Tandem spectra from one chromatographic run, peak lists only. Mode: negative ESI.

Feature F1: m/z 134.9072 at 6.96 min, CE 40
75.0087:54 99.9256:100

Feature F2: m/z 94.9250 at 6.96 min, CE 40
76.9700:100

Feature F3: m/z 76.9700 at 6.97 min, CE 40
59.9671:2 59.9850:1 61.9641:1 76.9700:100

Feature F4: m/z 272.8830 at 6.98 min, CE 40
61.9882:28 116.9284:100 272.8831:28

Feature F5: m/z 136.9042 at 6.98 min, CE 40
99.9258:100

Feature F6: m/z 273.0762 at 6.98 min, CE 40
61.9882:41 116.9284:100

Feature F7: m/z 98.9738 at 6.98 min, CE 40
56.0723:10 60.9928:100

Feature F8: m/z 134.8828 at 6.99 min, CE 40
75.0086:25 99.9257:100

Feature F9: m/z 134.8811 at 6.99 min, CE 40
75.0085:28 99.9257:100

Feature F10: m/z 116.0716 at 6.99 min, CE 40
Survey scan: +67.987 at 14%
99.9257:100 116.0714:12

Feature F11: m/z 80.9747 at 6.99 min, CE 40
62.9639:7 78.9589:100 80.9745:99

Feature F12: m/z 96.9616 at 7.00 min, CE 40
59.9506:8 60.9929:77 78.9589:100 78.9666:39

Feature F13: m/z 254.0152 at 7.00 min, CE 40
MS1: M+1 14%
61.9882:100 196.0647:6 199.9540:6 232.0935:5

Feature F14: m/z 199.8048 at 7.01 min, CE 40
99.9256:9 162.8391:100 164.8360:93 165.8371:5 199.8051:91

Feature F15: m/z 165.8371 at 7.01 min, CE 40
79.9573:100 80.9651:7 165.8374:8

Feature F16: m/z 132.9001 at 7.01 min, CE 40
97.9311:4 132.9001:100

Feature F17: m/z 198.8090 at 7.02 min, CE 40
163.8402:100 180.9437:6 198.8082:4

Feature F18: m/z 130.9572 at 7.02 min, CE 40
56.9197:42 57.0280:31 59.0136:39 85.0658:49 87.0452:100 127.0704:39

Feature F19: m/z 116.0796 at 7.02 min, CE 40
99.9257:100

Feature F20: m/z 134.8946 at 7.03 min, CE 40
99.9257:4 134.8945:100

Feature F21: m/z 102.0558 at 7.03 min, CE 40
73.0294:54 73.9031:4 75.0491:4 100.0410:5 102.0557:100

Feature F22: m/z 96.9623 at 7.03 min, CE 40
60.9929:62 63.9169:7 66.0634:5 78.9589:100 78.9669:26 96.9602:6

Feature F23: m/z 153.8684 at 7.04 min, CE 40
82.0298:1 118.8996:1 153.8685:100

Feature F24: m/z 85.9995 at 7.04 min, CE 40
52.0225:2 85.9995:100

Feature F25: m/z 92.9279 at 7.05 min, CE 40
65.0395:26 73.0114:35 74.9907:100 76.9876:52 92.9281:40

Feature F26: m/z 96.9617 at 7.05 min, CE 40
60.9929:56 68.8882:8 78.9590:100 78.9667:30

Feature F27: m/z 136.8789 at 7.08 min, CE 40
99.9257:100

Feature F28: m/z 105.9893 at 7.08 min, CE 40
59.9963:100 78.9590:36 105.9893:13

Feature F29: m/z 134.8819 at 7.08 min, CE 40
99.9257:100

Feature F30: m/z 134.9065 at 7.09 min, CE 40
99.9257:100

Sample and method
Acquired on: Thermo Q Exactive HF-X Orbitrap
Run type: pooled QC
Method: data-dependent MS/MS, negative mode
Sample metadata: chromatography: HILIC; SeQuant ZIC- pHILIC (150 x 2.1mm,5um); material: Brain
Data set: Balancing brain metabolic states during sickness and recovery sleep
